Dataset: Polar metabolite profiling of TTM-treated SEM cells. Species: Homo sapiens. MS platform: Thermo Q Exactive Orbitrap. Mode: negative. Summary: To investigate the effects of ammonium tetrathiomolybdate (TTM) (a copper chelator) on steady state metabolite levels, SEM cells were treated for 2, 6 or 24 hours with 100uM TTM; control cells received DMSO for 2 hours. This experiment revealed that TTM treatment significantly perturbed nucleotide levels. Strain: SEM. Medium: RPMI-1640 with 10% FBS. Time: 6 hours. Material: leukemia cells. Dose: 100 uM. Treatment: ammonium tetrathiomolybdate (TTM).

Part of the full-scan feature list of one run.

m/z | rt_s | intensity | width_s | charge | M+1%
245.066 | 394 | 5.8e5 | 21 | - | -
123.008 | 394 | 5.4e5 | 22 | - | -
473.073 | 394 | 5.0e5 | 6 | - | -
202.072 | 394 | 4.9e5 | 14 | - | -
288.044 | 394 | 4.7e5 | 10 | - | -
217.020 | 394 | 4.6e5 | 27 | - | -
126.019 | 394 | 4.4e5 | 12 | - | -
270.101 | 394 | 4.3e5 | 10 | - | -
332.070 | 394 | 3.8e5 | 14 | - | -
103.040 | 394 | 3.7e5 | 13 | - | -
347.078 | 394 | 3.7e5 | 7 | - | -
350.077 | 394 | 3.5e5 | 6 | - | -
230.010 | 396 | 3.5e6 | 10 | 1 | 15
465.068 | 396 | 3.2e6 | 7 | 1 | 20
219.050 | 396 | 2.8e6 | 15 | - | -
391.069 | 396 | 2.6e6 | 10 | - | -
259.045 | 396 | 2.0e6 | 15 | - | -
337.066 | 396 | 2.0e6 | 15 | - | -
291.035 | 396 | 2.0e6 | 13 | - | -
108.045 | 396 | 1.9e6 | 12 | - | -
303.071 | 396 | 1.9e6 | 13 | - | -
171.030 | 396 | 1.7e6 | 12 | - | -
241.020 | 396 | 1.6e6 | 10 | - | -
507.080 | 396 | 1.4e6 | 9 | - | -
261.042 | 396 | 1.4e6 | 10 | - | -
409.079 | 396 | 1.4e6 | 10 | - | -
421.078 | 396 | 1.4e6 | 9 | - | -
150.002 | 396 | 1.3e6 | 9 | - | -
167.004 | 396 | 1.2e6 | 8 | - | -
127.003 | 396 | 1.2e6 | 18 | - | -
464.071 | 396 | 1.1e6 | 7 | - | -
168.030 | 396 | 1.0e6 | 15 | - | -
305.068 | 396 | 8.3e5 | 13 | - | -
403.068 | 396 | 7.9e5 | 10 | - | -
246.066 | 396 | 7.7e5 | 6 | - | -
390.073 | 396 | 7.3e5 | 6 | - | -
175.061 | 396 | 6.7e5 | 10 | - | -
292.010 | 396 | 6.6e5 | 12 | - | -
232.046 | 396 | 6.5e5 | 13 | - | -
315.072 | 396 | 6.5e5 | 13 | - | -
333.046 | 396 | 6.2e5 | 14 | - | -
277.008 | 396 | 5.9e5 | 29 | - | -
243.050 | 396 | 5.8e5 | 21 | - | -
122.024 | 396 | 5.8e5 | 27 | - | -
491.084 | 396 | 5.6e5 | 7 | - | -
73.029 | 396 | 5.5e5 | 22 | - | -
144.030 | 396 | 5.5e5 | 10 | - | -
286.056 | 396 | 5.0e5 | 14 | - | -
493.100 | 396 | 4.7e5 | 9 | - | -
357.046 | 396 | 4.7e5 | 14 | - | -
333.063 | 396 | 4.6e5 | 13 | - | -
170.046 | 396 | 4.5e5 | 46 | - | -
131.010 | 396 | 4.5e5 | 7 | - | -
164.035 | 396 | 4.3e5 | 15 | - | -
731.034 | 396 | 4.3e5 | 12 | - | -
260.040 | 396 | 4.0e5 | 9 | - | -
311.040 | 396 | 4.0e5 | 7 | - | -
262.064 | 396 | 3.8e5 | 6 | - | -
378.084 | 396 | 3.7e5 | 8 | - | -
386.973 | 396 | 3.7e5 | 5 | - | -
285.061 | 396 | 3.6e5 | 15 | - | -
145.050 | 396 | 3.1e5 | 13 | - | -
226.035 | 396 | 3.0e5 | 9 | - | -
139.999 | 397 | 2.6e6 | 10 | - | -
463.089 | 397 | 2.4e6 | 7 | - | -
395.062 | 397 | 2.0e6 | 7 | - | -
124.988 | 397 | 1.6e6 | 9 | - | -
335.078 | 397 | 1.5e6 | 6 | - | -
479.084 | 397 | 1.2e6 | 8 | - | -
228.051 | 397 | 1.1e6 | 14 | - | -
320.067 | 397 | 1.0e6 | 8 | - | -
449.074 | 397 | 8.2e5 | 10 | - | -
197.030 | 397 | 7.8e5 | 14 | - | -
363.074 | 397 | 7.6e5 | 9 | - | -
115.040 | 397 | 7.5e5 | 92 | - | -
306.054 | 397 | 7.4e5 | 22 | - | -
272.077 | 397 | 7.1e5 | 47 | - | -
598.991 | 397 | 7.0e5 | 8 | - | -
671.013 | 397 | 6.0e5 | 10 | - | -
220.082 | 397 | 6.0e5 | 6 | - | -
183.041 | 397 | 6.0e5 | 10 | - | -
166.014 | 397 | 5.7e5 | 60 | - | -
373.077 | 397 | 5.6e5 | 14 | - | -
477.068 | 397 | 5.6e5 | 7 | - | -
462.092 | 397 | 5.6e5 | 7 | - | -
137.035 | 397 | 5.5e5 | 27 | - | -
241.035 | 397 | 5.3e5 | 10 | - | -
423.094 | 397 | 5.1e5 | 6 | - | -
345.063 | 397 | 5.0e5 | 6 | - | -
565.086 | 397 | 4.9e5 | 6 | - | -
332.062 | 397 | 4.8e5 | 10 | - | -
365.089 | 397 | 4.7e5 | 8 | - | -
224.056 | 397 | 4.3e5 | 7 | - | -
359.079 | 397 | 4.3e5 | 6 | - | -
199.072 | 397 | 4.1e5 | 15 | - | -
157.050 | 397 | 4.0e5 | 10 | - | -
375.074 | 397 | 3.9e5 | 13 | - | -
112.985 | 397 | 3.8e5 | 40 | - | -
198.014 | 397 | 3.7e5 | 6 | - | -
341.050 | 397 | 3.6e5 | 7 | - | -
166.051 | 397 | 3.5e5 | 21 | - | -
523.110 | 397 | 3.5e5 | 13 | - | -
229.082 | 397 | 3.5e5 | 20 | - | -
188.056 | 397 | 2.8e5 | 8 | - | -
329.051 | 398 | 1.8e6 | 15 | - | -
217.052 | 398 | 1.6e6 | 6 | - | -
271.045 | 398 | 1.4e6 | 17 | - | -
245.029 | 398 | 1.0e6 | 16 | - | -
433.079 | 398 | 9.3e5 | 12 | - | -
260.986 | 398 | 8.7e5 | 5 | - | -
537.089 | 398 | 8.5e5 | 8 | - | -
141.030 | 398 | 8.1e5 | 7 | - | -
495.079 | 398 | 7.1e5 | 8 | - | -
219.014 | 398 | 7.1e5 | 7 | - | -
137.024 | 398 | 6.3e5 | 15 | - | -
379.978 | 398 | 5.8e5 | 47 | - | -
279.072 | 398 | 5.4e5 | 12 | - | -
158.046 | 398 | 5.0e5 | 33 | - | -
114.019 | 398 | 4.5e5 | 14 | - | -
378.970 | 398 | 3.4e5 | 36 | - | -
187.042 | 399 | 1.1e6 | 6 | - | -
439.036 | 399 | 1.1e6 | 9 | - | -
183.029 | 399 | 7.2e5 | 21 | - | -
381.084 | 399 | 7.2e5 | 12 | - | -
102.019 | 399 | 6.5e5 | 12 | - | -
551.104 | 399 | 5.1e5 | 7 | - | -
405.084 | 399 | 5.0e5 | 13 | - | -
345.045 | 399 | 5.0e5 | 15 | - | -
127.040 | 399 | 4.6e5 | 42 | - | -
262.056 | 399 | 4.5e5 | 16 | - | -
316.040 | 399 | 4.5e5 | 27 | - | -
393.067 | 399 | 4.5e5 | 9 | - | -
187.061 | 399 | 4.2e5 | 6 | - | -
253.035 | 399 | 3.8e5 | 12 | - | -
315.036 | 399 | 3.3e5 | 9 | - | -
834.901 | 399 | 3.2e5 | 8 | - | -
268.046 | 399 | 3.2e5 | 12 | - | -
344.098 | 399 | 2.6e5 | 15 | - | -
155.046 | 400 | 3.0e6 | 22 | - | -
235.045 | 400 | 2.7e6 | 14 | - | -
289.037 | 400 | 1.2e6 | 14 | - | -
272.002 | 400 | 1.1e6 | 23 | - | -
115.076 | 400 | 9.9e5 | 77 | - | -
87.045 | 400 | 6.2e5 | 12 | - | -
240.051 | 400 | 6.0e5 | 25 | - | -
315.052 | 400 | 5.6e5 | 7 | - | -
169.025 | 400 | 5.1e5 | 12 | - | -
381.969 | 400 | 4.8e5 | 15 | - | -
387.056 | 400 | 4.5e5 | 40 | - | -
109.029 | 400 | 4.1e5 | 9 | - | -
256.046 | 400 | 4.0e5 | 44 | - | -
365.072 | 400 | 3.7e5 | 42 | - | -
229.015 | 400 | 3.3e5 | 15 | - | -
111.045 | 400 | 3.0e5 | 13 | - | -
187.024 | 401 | 3.4e6 | 13 | 1 | 9
203.019 | 401 | 2.6e6 | 10 | - | -
237.061 | 401 | 2.1e6 | 44 | - | -
156.030 | 401 | 1.2e6 | 12 | - | -
139.003 | 401 | 8.5e5 | 12 | - | -
95.014 | 401 | 7.1e5 | 7 | - | -
181.014 | 401 | 3.0e5 | 15 | - | -
203.036 | 402 | 3.6e6 | 10 | - | -
289.056 | 402 | 2.8e6 | 37 | - | -
249.061 | 402 | 1.7e6 | 22 | - | -
198.040 | 402 | 1.6e6 | 13 | - | -
172.030 | 402 | 1.4e6 | 6 | - | -
204.051 | 402 | 1.2e6 | 10 | - | -
377.072 | 402 | 1.0e6 | 44 | - | -
202.040 | 402 | 9.1e5 | 7 | - | -
360.064 | 402 | 6.7e5 | 36 | - | -
393.084 | 402 | 5.7e5 | 15 | - | -
301.037 | 402 | 4.4e5 | 14 | - | -
151.040 | 402 | 4.0e5 | 43 | - | -
302.051 | 402 | 3.7e5 | 13 | - | -
96.009 | 402 | 3.2e5 | 18 | - | -
234.033 | 402 | 2.8e5 | 8 | - | -
272.040 | 402 | 2.8e5 | 6 | - | -
126.905 | 404 | 1.9e6 | 7 | - | -
172.991 | 404 | 8.9e5 | 10 | - | -
304.048 | 404 | 7.8e5 | 14 | - | -
355.051 | 404 | 7.7e5 | 7 | - | -
191.056 | 404 | 7.6e5 | 23 | - | -
397.062 | 404 | 6.7e5 | 5 | - | -
167.035 | 404 | 5.0e5 | 31 | - | -
115.003 | 404 | 4.8e5 | 35 | - | -
387.820 | 404 | 4.5e5 | 12 | - | -
525.008 | 404 | 4.4e5 | 8 | - | -
246.042 | 404 | 3.8e5 | 8 | - | -
199.170 | 404 | 3.8e5 | 36 | - | -
328.067 | 404 | 3.6e5 | 10 | - | -
398.093 | 404 | 3.1e5 | 12 | - | -
169.050 | 404 | 2.4e5 | 10 | - | -
463.053 | 405 | 2.9e6 | 10 | 1 | 15
71.014 | 405 | 2.1e6 | 14 | - | -
376.057 | 405 | 1.1e6 | 9 | - | -
362.041 | 405 | 9.0e5 | 10 | - | -
132.030 | 405 | 7.6e5 | 24 | - | -
332.030 | 405 | 5.4e5 | 17 | - | -
387.037 | 405 | 3.5e5 | 9 | - | -
259.026 | 405 | 2.7e5 | 10 | - | -
